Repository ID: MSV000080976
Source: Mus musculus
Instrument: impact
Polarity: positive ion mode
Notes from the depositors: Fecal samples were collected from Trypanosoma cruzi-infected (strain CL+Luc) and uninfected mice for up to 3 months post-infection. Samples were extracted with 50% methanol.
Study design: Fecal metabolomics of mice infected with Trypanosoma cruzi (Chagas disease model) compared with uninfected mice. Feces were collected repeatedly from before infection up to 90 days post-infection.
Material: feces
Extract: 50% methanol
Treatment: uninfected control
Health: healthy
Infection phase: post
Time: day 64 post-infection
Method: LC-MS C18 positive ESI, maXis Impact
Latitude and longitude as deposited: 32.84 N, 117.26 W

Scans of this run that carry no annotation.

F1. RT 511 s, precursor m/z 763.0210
761.4661 ... 11
760.0100 ... 16
759.5060 ... 59
759.0023 ... 13
754.4628 ... 14
753.4664 ... 31
737.4979 ... 10
696.4155 ... 14
695.4196 ... 24
637.3776 ... 26
579.3312 ... 24
521.2898 ... 16
505.3358 ... 22
487.3184 ... 11
463.2512 ... 29
447.2932 ... 22
405.2106 ... 21
389.2526 ... 30
347.1702 ... 19
313.2010 ... 22
291.2252 ... 12
249.1339 ... 12
233.1783 ... 39
191.0924 ... 10
186.1273 ... 39
175.1361 ... 69
165.0867 ... 14
157.1265 ... 35
157.1096 ... 21
118.1016 ... 12
117.0952 ... 100
115.0805 ... 28
108.0907 ... 15
103.0443 ... 16
99.0835 ... 20
87.0489 ... 23

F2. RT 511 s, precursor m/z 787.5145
787.5106 ... 100
739.4478 ... 3
682.4291 ... 2
681.3974 ... 3
623.3600 ... 2
565.3192 ... 3
563.3640 ... 1
507.2742 ... 2
505.3364 ... 4
449.2453 ... 2
448.3004 ... 2
447.2907 ... 5
391.1930 ... 4
389.2513 ... 4
371.2387 ... 2
369.3523 ... 2
331.2166 ... 3
313.2043 ... 3
255.1598 ... 2
245.1396 ... 1
233.1780 ... 5
187.1000 ... 2
186.1279 ... 4
175.1370 ... 11
158.0770 ... 2
157.1254 ... 4
157.1087 ... 3
133.0905 ... 3
131.0756 ... 3
117.0954 ... 11
115.0806 ... 2
103.0424 ... 3
99.0837 ... 3
89.0656 ... 2
87.0491 ... 2
81.0352 ... 2

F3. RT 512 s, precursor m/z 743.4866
743.4864 ... 100
737.4943 ... 1
714.4896 ... 1
710.4454 ... 1
709.4346 ... 3
651.3957 ... 4
621.4163 ... 1
594.3556 ... 1
593.3480 ... 3
563.3724 ... 2
535.3104 ... 2
505.3362 ... 2
477.2725 ... 2
447.2964 ... 4
429.2901 ... 1
419.2246 ... 3
389.2545 ... 3
371.2462 ... 2
361.1856 ... 2
331.2068 ... 1
313.2007 ... 2
291.2195 ... 1
244.1699 ... 1
233.1782 ... 2
205.1092 ... 2
186.1291 ... 3
175.1366 ... 7
157.1247 ... 2
157.1083 ... 3
147.0692 ... 1
117.0952 ... 7
115.0786 ... 1
103.0440 ... 3
99.0842 ... 2
87.0489 ... 2
81.0370 ... 1

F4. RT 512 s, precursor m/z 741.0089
738.5036 ... 18
737.4964 ... 54
709.4343 ... 26
679.4636 ... 16
651.3940 ... 15
593.3496 ... 27
563.3779 ... 19
535.3093 ... 22
525.3488 ... 15
505.3327 ... 30
496.3287 ... 18
477.2704 ... 31
447.2933 ... 50
438.2871 ... 15
429.2867 ... 15
419.2231 ... 25
409.2688 ... 15
389.2533 ... 37
371.2400 ... 20
331.2127 ... 27
313.1976 ... 20
291.2176 ... 14
255.1602 ... 17
233.1788 ... 47
205.1096 ... 15
186.1279 ... 36
175.1341 ... 63
172.0934 ... 22
157.1247 ... 41
157.1070 ... 37
133.0896 ... 14
117.0959 ... 100
115.0815 ... 18
103.0436 ... 31
99.0864 ... 21
87.0494 ... 21

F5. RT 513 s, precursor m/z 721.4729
721.4724 ... 100
719.4965 ... 1
718.7883 ... 1
718.4755 ... 1
718.1258 ... 1
692.4757 ... 1
665.4092 ... 3
608.3632 ... 1
607.3667 ... 3
563.3747 ... 2
550.3232 ... 1
549.3207 ... 3
505.3372 ... 2
491.2807 ... 3
447.2915 ... 3
433.2425 ... 2
390.2539 ... 1
389.2521 ... 5
375.2006 ... 3
331.2114 ... 1
317.1550 ... 1
313.2045 ... 3
233.1782 ... 3
186.1278 ... 2
179.1013 ... 1
175.1369 ... 6
161.0839 ... 1
157.1250 ... 2
157.1061 ... 1
117.0949 ... 7
115.0806 ... 1
108.0899 ... 2
103.0442 ... 3
99.0852 ... 2
87.0480 ... 1
81.0370 ... 1

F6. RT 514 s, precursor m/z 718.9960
715.9639 ... 20
715.4884 ... 27
692.4741 ... 21
665.4051 ... 26
659.1055 ... 14
607.3646 ... 31
563.3773 ... 23
550.3217 ... 17
549.3297 ... 27
505.3352 ... 16
492.2906 ... 18
491.2834 ... 25
448.3057 ... 15
447.2943 ... 46
433.2401 ... 25
389.2500 ... 36
375.1982 ... 33
371.2426 ... 18
331.2143 ... 19
317.1592 ... 18
313.1974 ... 21
255.1589 ... 17
233.1789 ... 41
215.1528 ... 22
186.1284 ... 21
179.1011 ... 20
175.1363 ... 84
161.0842 ... 30
157.1255 ... 27
157.1082 ... 31
117.0954 ... 100
115.0800 ... 17
108.0891 ... 33
103.0436 ... 32
99.0853 ... 28
87.0500 ... 25

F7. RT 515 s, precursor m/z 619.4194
616.3877 ... 31
616.0381 ... 21
597.3497 ... 52
583.3901 ... 21
563.3758 ... 47
561.7100 ... 22
561.3612 ... 21
539.3094 ... 25
506.3393 ... 29
505.3261 ... 32
481.2664 ... 24
447.2952 ... 69
426.2470 ... 35
425.3419 ... 61
389.2538 ... 72
369.3566 ... 25
331.2100 ... 50
313.1993 ... 49
233.1786 ... 28
175.1366 ... 67
166.0921 ... 27
157.1271 ... 28
133.0902 ... 68
117.0939 ... 100
115.0796 ... 49
99.0851 ... 76
89.0665 ... 33

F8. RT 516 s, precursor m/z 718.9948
716.4667 ... 18
715.9909 ... 29
715.4777 ... 53
698.8035 ... 13
692.4811 ... 17
666.4154 ... 15
665.4135 ... 32
663.4141 ... 14
659.1118 ... 14
608.3719 ... 13
563.3712 ... 15
550.3271 ... 15
549.3276 ... 26
505.3348 ... 22
491.2857 ... 26
447.2977 ... 38
434.2443 ... 17
433.2439 ... 30
390.2543 ... 13
389.2527 ... 49
375.2021 ... 17
331.2111 ... 14
313.2005 ... 15
277.1670 ... 16
233.1799 ... 47
186.1298 ... 24
175.1364 ... 46
161.0849 ... 34
157.1245 ... 26
118.0971 ... 17
117.0952 ... 100
115.0794 ... 20
108.0909 ... 34
103.0457 ... 28
99.0863 ... 45
87.0495 ... 25

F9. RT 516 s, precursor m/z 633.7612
631.3978 ... 22
631.0668 ... 16
630.7415 ... 21
630.4030 ... 27
623.3934 ... 14
621.4206 ... 29
564.3744 ... 18
563.3725 ... 25
535.3435 ... 17
505.3336 ... 53
503.3287 ... 14
468.3030 ... 14
467.3159 ... 17
448.3036 ... 15
447.2935 ... 76
390.2246 ... 22
389.2545 ... 66
387.2346 ... 17
371.2431 ... 16
331.2091 ... 34
313.2001 ... 34
255.1582 ... 19
233.1770 ... 23
197.1174 ... 14
177.1214 ... 13
175.1366 ... 56
157.1268 ... 19
133.0900 ... 22
117.0948 ... 100
115.0807 ... 21
108.0896 ... 19
89.0658 ... 26

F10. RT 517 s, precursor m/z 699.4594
699.4595 ... 100
697.7396 ... 1
697.4271 ... 1
696.2148 ... 2
679.4256 ... 3
670.9580 ... 3
670.4584 ... 2
639.4262 ... 1
621.3776 ... 2
609.3896 ... 1
563.3416 ... 3
505.3077 ... 3
469.2964 ... 1
449.2753 ... 1
448.2977 ... 1
447.2908 ... 3
447.2562 ... 3
389.2507 ... 3
389.2215 ... 2
331.2104 ... 1
331.1719 ... 2
313.2014 ... 2
233.1775 ... 2
186.1277 ... 2
175.1367 ... 4
175.1009 ... 1
157.1249 ... 2
157.1098 ... 1
144.0820 ... 1
133.0878 ... 1
117.0952 ... 5
117.0595 ... 3
115.0784 ... 2
99.0849 ... 2
89.0655 ... 1
87.0479 ... 1

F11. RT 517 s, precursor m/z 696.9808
694.4381 ... 21
693.9764 ... 19
693.4642 ... 36
680.4210 ... 17
679.4245 ... 30
670.9630 ... 21
670.4620 ... 35
639.7562 ... 20
639.3987 ... 20
635.0798 ... 17
621.3912 ... 50
581.3558 ... 18
563.3522 ... 36
506.3103 ... 18
505.3046 ... 43
447.2916 ... 54
447.2592 ... 30
389.2521 ... 42
389.2138 ... 36
331.2131 ... 46
313.2009 ... 25
233.1755 ... 33
197.1198 ... 23
186.1271 ... 33
177.1152 ... 27
175.1363 ... 69
175.0996 ... 18
157.1278 ... 43
157.1084 ... 35
144.0807 ... 24
137.1107 ... 17
133.0902 ... 19
117.0959 ... 100
115.0774 ... 33
108.0899 ... 27
99.0852 ... 30

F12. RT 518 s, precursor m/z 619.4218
617.4451 ... 28
616.4016 ... 47
616.0621 ... 33
600.8940 ... 22
600.3707 ... 29
597.3445 ... 52
571.3494 ... 37
563.3796 ... 57
561.3771 ... 26
542.3325 ... 36
539.3085 ... 49
505.3326 ... 66
448.2961 ... 44
447.2938 ... 68
397.2375 ... 27
390.2561 ... 31
389.2518 ... 61
368.7111 ... 23
319.2291 ... 26
313.2007 ... 33
233.1801 ... 27
177.1136 ... 28
175.1362 ... 100
157.1259 ... 39
133.0915 ... 52
117.0953 ... 82
115.0797 ... 27
99.0829 ... 37
89.0667 ... 33
81.0355 ... 32

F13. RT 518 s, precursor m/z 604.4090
601.7177 ... 26
601.3941 ... 57
563.3782 ... 39
553.3208 ... 62
520.3187 ... 33
505.3344 ... 86
495.2698 ... 31
462.7863 ... 26
447.2929 ... 76
437.2396 ... 48
433.2667 ... 32
429.2844 ... 35
403.3601 ... 48
390.2589 ... 26
389.2512 ... 99
385.3474 ... 82
375.2256 ... 25
371.2396 ... 40
370.3544 ... 30
369.3561 ... 84
367.3358 ... 42
313.1998 ... 51
285.2673 ... 24
255.1643 ... 22
233.1748 ... 46
175.1358 ... 72
144.0820 ... 23
133.0900 ... 73
117.0951 ... 100
99.0869 ... 32
87.0486 ... 32

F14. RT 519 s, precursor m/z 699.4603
699.4590 ... 100
697.4091 ... 3
697.0814 ... 1
696.2240 ... 1
680.4358 ... 1
679.4203 ... 2
670.9590 ... 2
670.4583 ... 2
639.4193 ... 1
621.3844 ... 2
563.3761 ... 2
563.3461 ... 2
506.3362 ... 1
506.3036 ... 1
505.3301 ... 2
505.3037 ... 2
447.2913 ... 4
447.2604 ... 3
389.2520 ... 5
389.2148 ... 1
371.2366 ... 1
331.2124 ... 2
313.1982 ... 2
244.1677 ... 1
233.1778 ... 2
215.1519 ... 1
186.1275 ... 2
175.1368 ... 4
157.1264 ... 2
157.1059 ... 2
144.0840 ... 1
133.0905 ... 2
117.0942 ... 5
117.0597 ... 2
115.0798 ... 1
99.0861 ... 2

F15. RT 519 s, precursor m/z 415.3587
205.1263 ... 5
192.1148 ... 5
191.1099 ... 20
177.0955 ... 8
152.0836 ... 13
151.0796 ... 100
123.0833 ... 4

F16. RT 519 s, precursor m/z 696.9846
694.4289 ... 28
693.9768 ... 36
693.4793 ... 59
680.4267 ... 28
679.4304 ... 59
670.9607 ... 48
670.4583 ... 92
621.3962 ... 34
564.3412 ... 24
563.3500 ... 40
506.2981 ... 34
505.3051 ... 54
447.2949 ... 60
447.2554 ... 64
389.2494 ... 43
389.2197 ... 41
371.2403 ... 31
331.2112 ... 29
313.1998 ... 35
291.2215 ... 24
255.1572 ... 26
233.1781 ... 92
186.1293 ... 41
177.1154 ... 25
176.1391 ... 27
175.1361 ... 85
175.0998 ... 28
157.1262 ... 35
157.1091 ... 37
133.0914 ... 38
117.0951 ... 100
117.0586 ... 51
115.0777 ... 50
108.0930 ... 23
99.0855 ... 45
87.0498 ... 34

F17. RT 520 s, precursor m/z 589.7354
587.5527 ... 33
586.7078 ... 35
586.3757 ... 25
567.3353 ... 32
563.3745 ... 51
509.2920 ... 26
506.3296 ... 35
505.3368 ... 46
498.3112 ... 28
451.2578 ... 28
447.2954 ... 98
440.2652 ... 34
439.2647 ... 29
411.2527 ... 24
393.2115 ... 52
389.2505 ... 98
371.2397 ... 41
331.2164 ... 25
313.2019 ... 23
233.1772 ... 37
177.1165 ... 31
175.1366 ... 91
157.1254 ... 30
133.0904 ... 45
117.0963 ... 100
103.0429 ... 25
99.0839 ... 34

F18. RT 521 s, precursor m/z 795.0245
795.0219 ... 100
792.5409 ... 2
791.8472 ... 2
791.5166 ... 2
753.4594 ... 3
709.4647 ... 2
696.4184 ... 2
695.4208 ... 4
679.4615 ... 2
637.3716 ... 3
621.4116 ... 3
579.3352 ... 4
563.3776 ... 2
521.2906 ... 2
505.3328 ... 4
503.3213 ... 1
463.2512 ... 2
447.2974 ... 5
405.2119 ... 4
390.2543 ... 2
389.2548 ... 4
371.2403 ... 3
347.1724 ... 3
331.2090 ... 3
313.2003 ... 3
291.2213 ... 2
233.1768 ... 3
215.1485 ... 3
186.1259 ... 5
175.1357 ... 7
157.1280 ... 4
157.1067 ... 4
117.0956 ... 10
103.0437 ... 3
99.0856 ... 2
87.0495 ... 2

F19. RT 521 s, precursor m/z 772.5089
772.5071 ... 100
767.4746 ... 3
737.5059 ... 1
710.4386 ... 1
709.4341 ... 4
652.3935 ... 2
651.3975 ... 2
621.4099 ... 1
594.3522 ... 1
593.3501 ... 2
563.3746 ... 2
535.3129 ... 2
505.3348 ... 4
477.2715 ... 3
448.2983 ... 1
447.2933 ... 4
429.2852 ... 1
419.2252 ... 3
389.2524 ... 3
361.1869 ... 1
331.2096 ... 2
313.1993 ... 2
255.1589 ... 1
244.1717 ... 2
233.1788 ... 4
205.1078 ... 1
186.1277 ... 5
175.1359 ... 4
157.1271 ... 3
157.1080 ... 4
117.0960 ... 10
115.0805 ... 3
103.0441 ... 1
99.0871 ... 2
87.0482 ... 2
81.0351 ... 1

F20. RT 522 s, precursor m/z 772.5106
772.5073 ... 100
768.4733 ... 1
767.4783 ... 3
737.5062 ... 1
710.4349 ... 1
709.4404 ... 3
679.4576 ... 2
651.3942 ... 4
621.4133 ... 2
594.3544 ... 1
593.3519 ... 3
563.3717 ... 2
535.3101 ... 3
505.3347 ... 3
477.2707 ... 2
447.2935 ... 3
429.2828 ... 1
419.2281 ... 3
389.2535 ... 3
361.1843 ... 2
331.2131 ... 2
313.2031 ... 2
233.1785 ... 4
215.1507 ... 2
186.1285 ... 3
175.1365 ... 8
157.1238 ... 3
157.1091 ... 3
147.0691 ... 1
133.0906 ... 1
117.0952 ... 8
115.0808 ... 2
103.0443 ... 3
99.0856 ... 2
87.0488 ... 1
81.0366 ... 1

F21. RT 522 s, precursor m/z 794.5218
794.5205 ... 100
792.5178 ... 2
791.8431 ... 2
753.4647 ... 3
696.4280 ... 2
695.4191 ... 4
679.4664 ... 2
637.3740 ... 4
621.4194 ... 2
579.3326 ... 3
563.3831 ... 2
521.2919 ... 2
505.3335 ... 3
463.2525 ... 4
447.2933 ... 4
405.2090 ... 2
389.2526 ... 4
371.2441 ... 2
347.1690 ... 2
331.2131 ... 2
313.1986 ... 2
273.1898 ... 2
244.1688 ... 2
233.1792 ... 4
215.1515 ... 2
191.0935 ... 1
186.1276 ... 4
175.1366 ... 6
157.1264 ... 3
157.1066 ... 3
117.0961 ... 10
115.0782 ... 2
103.0438 ... 2
99.0862 ... 4
87.0503 ... 3
81.0366 ... 2

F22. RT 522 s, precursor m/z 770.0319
768.4761 ... 22
767.4866 ... 34
767.0120 ... 21
766.5114 ... 37
747.8259 ... 13
737.5106 ... 13
709.4371 ... 39
651.3890 ... 36
621.4189 ... 16
593.3513 ... 36
563.3822 ... 20
535.3117 ... 31
505.3375 ... 28
477.2668 ... 29
447.2946 ... 34
419.2298 ... 28
389.2537 ... 46
361.1863 ... 17
331.2133 ... 18
313.1966 ... 14
291.2195 ... 19
255.1587 ... 19
233.1781 ... 40
215.1680 ... 16
205.1108 ... 18
186.1267 ... 31
175.1361 ... 86
172.0947 ... 24
157.1260 ... 29
157.1079 ... 32
147.0674 ... 15
117.0948 ... 100
115.0786 ... 31
103.0431 ... 24
99.0844 ... 30
87.0496 ... 18

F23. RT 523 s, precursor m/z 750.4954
750.4941 ... 100
748.8254 ... 1
748.4973 ... 5
748.1539 ... 7
747.8205 ... 12
747.4847 ... 10
723.4504 ... 2
666.4183 ... 1
665.3997 ... 3
607.3663 ... 2
563.3751 ... 2
549.3229 ... 2
505.3321 ... 3
492.2879 ... 1
491.2821 ... 2
447.2913 ... 4
433.2404 ... 3
389.2502 ... 3
375.2005 ... 2
331.2126 ... 1
313.1965 ... 3
233.1795 ... 3
186.1264 ... 3
175.1367 ... 5
161.0853 ... 1
157.1257 ... 3
157.1033 ... 2
137.1109 ... 2
133.0893 ... 1
117.0957 ... 8
115.0809 ... 3
108.0898 ... 2
103.0450 ... 3
99.0853 ... 2
87.0499 ... 1
81.0357 ... 1

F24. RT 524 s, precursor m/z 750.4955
750.4946 ... 100
748.8275 ... 2
748.4941 ... 4
748.1530 ... 5
748.1035 ... 1
747.8228 ... 11
747.7501 ... 1
747.4878 ... 8
724.4578 ... 2
723.4532 ... 3
665.4053 ... 4
621.4243 ... 1
607.3691 ... 3
564.3770 ... 1
563.3771 ... 2
549.3265 ... 3
505.3391 ... 2
491.2834 ... 3
447.2957 ... 4
434.2513 ... 1
433.2397 ... 2
389.2525 ... 4
375.2020 ... 1
331.2137 ... 2
313.1990 ... 1
233.1798 ... 3
186.1281 ... 3
179.1004 ... 1
175.1370 ... 5
161.0836 ... 1
157.1077 ... 3
117.0965 ... 6
115.0794 ... 1
103.0427 ... 2
99.0852 ... 2
87.0493 ... 1

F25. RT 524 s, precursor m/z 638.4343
636.3976 ... 22
636.1603 ... 21
636.0739 ... 23
635.7473 ... 35
635.4055 ... 28
580.7303 ... 16
563.3781 ... 27
542.3336 ... 15
505.3353 ... 30
447.2952 ... 34
393.2107 ... 16
389.2524 ... 65
375.2370 ... 15
363.1989 ... 16
349.1852 ... 21
331.2094 ... 21
233.1785 ... 33
177.1147 ... 29
175.1371 ... 48
157.1255 ... 24
144.0788 ... 15
134.0931 ... 18
133.0902 ... 56
131.0768 ... 19
117.0960 ... 100
99.0854 ... 18
89.0643 ... 24

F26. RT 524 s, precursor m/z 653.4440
651.4283 ... 26
650.7603 ... 17
650.4227 ... 23
650.0851 ... 27
649.9340 ... 16
642.3773 ... 18
641.3832 ... 19
621.4240 ... 21
595.3919 ... 28
583.3267 ... 16
563.3768 ... 28
526.2885 ... 18
525.2845 ... 17
506.8163 ... 21
505.3356 ... 16
503.3086 ... 24
477.2922 ... 18
448.2834 ... 21
447.2934 ... 61
433.2738 ... 16
419.2391 ... 20
389.2565 ... 41
313.2024 ... 29
177.1159 ... 39
175.1354 ... 30
157.1272 ... 26
157.1053 ... 23
133.0896 ... 41
118.0998 ... 17
117.0954 ... 100
115.0780 ... 35
99.0852 ... 31
89.0644 ... 35
87.0491 ... 27

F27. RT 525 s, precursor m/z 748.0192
746.1924 ... 10
745.8510 ... 33
745.5171 ... 54
745.1825 ... 100
744.8501 ... 90
744.4962 ... 18
744.0043 ... 9
723.4497 ... 14
688.7865 ... 10
688.4590 ... 13
688.1233 ... 10
665.4084 ... 24
607.3653 ... 16
563.3791 ... 12
549.3259 ... 17
505.3308 ... 17
491.2865 ... 21
448.2971 ... 9
447.3009 ... 15
433.2400 ... 16
389.2542 ... 19
375.1982 ... 14
331.2083 ... 11
233.1782 ... 26
186.1270 ... 20
176.1445 ... 9
175.1378 ... 47
157.1257 ... 19
157.1067 ... 12
144.0785 ... 9
137.1132 ... 8
133.0906 ... 15
117.0950 ... 42
115.0799 ... 20
103.0434 ... 23
99.0853 ... 17

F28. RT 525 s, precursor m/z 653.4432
651.4050 ... 37
650.7576 ... 32
650.4086 ... 40
650.0845 ... 36
641.3691 ... 61
621.4138 ... 44
595.7390 ... 45
595.3879 ... 29
583.3320 ... 48
563.3691 ... 33
525.2888 ... 40
506.3160 ... 23
505.3392 ... 51
477.2905 ... 28
448.3020 ... 24
447.2937 ... 69
419.2505 ... 38
389.2547 ... 98
361.2169 ... 23
331.2126 ... 29
255.1581 ... 27
233.1780 ... 76
186.1278 ... 24
177.1137 ... 23
175.1355 ... 71
157.1262 ... 50
133.0902 ... 100
117.0957 ... 100
115.0811 ... 41
99.0873 ... 42
89.0650 ... 23

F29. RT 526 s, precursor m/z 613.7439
612.0721 ... 8
611.9084 ... 4
611.7393 ... 18
611.6991 ... 5
611.4042 ... 54
611.0687 ... 86
610.7353 ... 100
610.3771 ... 4
593.3693 ... 4
581.3149 ... 4
563.3771 ... 8
563.3455 ... 7
561.3651 ... 3
523.2781 ... 4
505.3360 ... 7
476.2857 ... 5
447.2985 ... 11
447.2573 ... 3
418.2384 ... 4
407.1906 ... 7
390.2581 ... 5
389.2526 ... 17
331.2115 ... 5
313.2035 ... 7
186.1292 ... 6
175.1356 ... 8
157.1105 ... 3
118.0980 ... 3
117.0962 ... 15
108.0893 ... 4
99.0844 ... 3

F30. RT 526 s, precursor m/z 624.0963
622.0312 ... 100
621.4175 ... 54
621.0714 ... 45
620.7361 ... 21
611.3651 ... 22
563.3793 ... 39
556.3354 ... 28
553.3196 ... 26
545.3663 ... 21
505.3313 ... 41
462.2843 ... 22
447.2900 ... 52
437.2371 ... 26
411.2342 ... 22
407.2251 ... 19
390.2541 ... 21
389.2537 ... 89
371.2411 ... 31
331.2112 ... 27
313.2068 ... 28
255.1612 ... 20
233.1797 ... 40
210.1231 ... 21
177.1169 ... 30
175.1350 ... 56
166.0956 ... 20
157.1266 ... 33
133.0894 ... 28
118.0963 ... 20
117.0955 ... 91
99.0851 ... 33

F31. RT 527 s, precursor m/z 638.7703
636.4129 ... 22
636.1545 ... 22
635.9011 ... 33
635.7410 ... 24
635.3964 ... 25
621.4153 ... 35
597.3433 ... 33
571.3554 ... 25
563.3762 ... 40
561.3580 ... 24
542.3340 ... 23
539.3010 ... 45
505.3354 ... 76
503.3206 ... 24
487.3244 ... 22
484.7962 ... 28
481.2621 ... 29
448.2997 ... 26
447.2897 ... 69
426.2509 ... 24
390.2539 ... 22
389.2509 ... 90
331.2093 ... 42
313.1988 ... 37
233.1763 ... 24
177.1202 ... 33
175.1375 ... 83
157.1125 ... 29
144.0838 ... 33
133.0901 ... 40
117.0956 ... 100
103.0430 ... 25
87.0490 ... 39

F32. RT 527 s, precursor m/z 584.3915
582.8704 ... 83
582.3713 ... 100
582.0441 ... 18
581.7149 ... 34
581.3832 ... 30
577.3600 ... 7
566.7086 ... 7
563.3765 ... 11
559.3654 ... 11
551.2960 ... 11
519.3120 ... 6
505.3395 ... 12
487.3241 ... 6
462.2742 ... 7
461.2756 ... 11
448.2901 ... 10
447.3008 ... 26
403.2291 ... 10
389.2536 ... 18
389.2248 ... 9
377.1769 ... 10
374.2086 ... 6
319.1382 ... 10
313.2008 ... 9
299.1418 ... 25
273.1846 ... 6
233.1763 ... 12
175.1357 ... 19
157.1075 ... 6
117.0955 ... 24
99.0839 ... 9
89.0644 ... 9

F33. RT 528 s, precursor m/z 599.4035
597.3972 ... 16
597.0613 ... 24
596.7300 ... 53
596.3935 ... 100
596.3127 ... 9
596.0576 ... 96
595.3355 ... 8
563.3749 ... 14
537.2918 ... 7
505.3341 ... 26
454.2634 ... 7
448.2878 ... 6
447.2937 ... 28
421.2042 ... 8
396.2285 ... 6
389.2527 ... 27
371.2460 ... 8
363.1614 ... 12
331.2133 ... 16
313.1987 ... 10
233.1786 ... 11
175.1376 ... 32
117.0953 ... 33
115.0809 ... 13
103.0440 ... 7
99.0851 ... 11
89.0661 ... 9

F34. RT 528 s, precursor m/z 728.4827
728.4805 ... 100
704.1314 ... 1
703.7927 ... 1
703.4604 ... 2
699.9794 ... 2
699.4801 ... 3
679.4231 ... 3
622.3854 ... 1
621.3809 ... 3
563.3479 ... 3
505.3362 ... 3
505.2989 ... 2
448.2988 ... 1
448.2674 ... 1
447.2901 ... 3
390.2525 ... 1
389.2542 ... 5
389.2196 ... 2
371.2404 ... 1
331.2099 ... 2
313.2027 ... 2
306.2780 ... 1
233.1791 ... 2
186.1292 ... 1
177.1157 ... 1
175.1361 ... 5
175.0998 ... 1
157.1278 ... 2
157.1068 ... 2
118.1000 ... 1
117.0953 ... 8
117.0604 ... 2
115.0794 ... 1
99.0849 ... 3
87.0510 ... 1
81.0377 ... 1

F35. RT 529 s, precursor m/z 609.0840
606.7271 ... 29
606.3861 ... 38
606.0545 ... 43
605.7208 ... 23
567.3356 ... 33
563.3729 ... 59
527.3360 ... 27
509.2911 ... 23
506.3390 ... 26
505.3354 ... 63
498.3124 ... 26
469.2919 ... 28
451.2512 ... 31
448.2962 ... 27
447.2955 ... 72
440.2715 ... 24
393.2125 ... 42
390.2560 ... 22
389.2556 ... 86
371.2469 ... 26
331.2076 ... 26
313.2000 ... 41
233.1768 ... 25
177.1146 ... 20
175.1367 ... 49
133.0908 ... 36
117.0960 ... 100
89.0656 ... 26
87.0485 ... 22

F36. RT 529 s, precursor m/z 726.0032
723.4553 ... 14
723.1255 ... 12
723.0012 ... 19
722.7953 ... 14
722.4861 ... 22
703.7937 ... 12
699.9781 ... 17
699.4733 ... 16
680.4278 ... 19
679.4303 ... 17
621.3859 ... 24
563.3438 ... 22
505.3338 ... 45
448.3057 ... 13
447.2970 ... 21
447.2565 ... 27
389.2488 ... 33
371.2499 ... 12
331.2082 ... 17
313.2030 ... 12
291.2186 ... 16
234.1796 ... 15
233.1776 ... 26
186.1215 ... 16
175.1370 ... 51
175.1030 ... 13
166.1292 ... 12
157.1248 ... 25
157.1093 ... 26
133.0887 ... 12
117.0963 ... 100
117.0597 ... 21
115.0790 ... 16
108.0911 ... 15
99.0848 ... 30
87.0495 ... 16

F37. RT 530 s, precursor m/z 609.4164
606.3984 ... 23
606.0599 ... 28
567.3352 ... 26
563.3727 ... 45
509.2894 ... 26
505.3386 ... 75
498.8103 ... 22
498.3134 ... 23
469.2904 ... 29
451.2492 ... 35
447.2945 ... 100
440.2705 ... 22
429.2806 ... 22
393.2150 ... 44
389.2484 ... 75
371.2408 ... 24
331.2097 ... 53
313.1954 ... 34
177.1194 ... 26
175.1381 ... 50
166.0938 ... 23
157.1269 ... 29
157.1076 ... 24
133.0905 ... 60
117.0956 ... 87
99.0849 ... 26
89.0649 ... 21
87.0505 ... 22

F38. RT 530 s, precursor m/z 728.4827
728.4821 ... 100
703.7990 ... 3
703.4611 ... 3
699.9720 ... 2
699.4776 ... 3
680.4457 ... 1
679.4194 ... 4
673.7860 ... 1
621.3856 ... 4
563.3741 ... 3
563.3442 ... 3
506.3032 ... 1
505.3128 ... 3
448.2961 ... 2
447.2913 ... 6
447.2603 ... 3
390.2549 ... 1
389.2513 ... 5
389.2205 ... 2
331.2122 ... 2
313.2025 ... 2
306.2833 ... 1
233.1781 ... 3
215.1482 ... 2
186.1247 ... 2
175.1364 ... 7
159.1423 ... 1
157.1252 ... 3
157.1111 ... 2
133.0883 ... 2
117.0956 ... 8
117.0607 ... 2
115.0807 ... 2
108.0916 ... 2
99.0856 ... 4
87.0491 ... 2

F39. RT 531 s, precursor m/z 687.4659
685.4521 ... 80
685.2117 ... 67
684.9521 ... 45
684.4391 ... 80
684.1048 ... 31
683.4194 ... 32
681.4411 ... 32
669.4099 ... 32
667.4254 ... 37
630.0936 ... 33
629.7513 ... 64
629.4204 ... 59
609.3801 ... 29
579.3719 ... 33
535.3453 ... 44
521.3299 ... 30
507.3226 ... 31
505.3377 ... 41
447.2888 ... 35
393.2076 ... 34
389.2462 ... 51
349.1836 ... 36
233.1767 ... 44
186.1302 ... 31
177.1161 ... 94
175.1369 ... 83
157.1267 ... 44
157.1075 ... 42
144.0824 ... 34
133.0907 ... 57
117.0951 ... 100
115.0797 ... 75
99.0847 ... 82
89.0637 ... 42
87.0503 ... 50

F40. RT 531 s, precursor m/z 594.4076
592.3852 ... 23
591.3865 ... 38
591.0452 ... 26
581.3517 ... 24
563.3760 ... 54
534.3411 ... 32
523.3146 ... 26
505.3328 ... 67
487.3203 ... 21
476.2998 ... 32
448.2979 ... 34
447.2903 ... 99
407.2260 ... 37
389.2476 ... 100
360.2149 ... 26
349.1862 ... 37
332.2152 ... 21
331.2092 ... 41
313.2041 ... 39
233.1797 ... 43
177.1171 ... 23
175.1376 ... 66
157.1270 ... 25
144.0816 ... 21
133.0899 ... 35
117.0951 ... 67
115.0787 ... 41
99.0839 ... 24
89.0636 ... 27
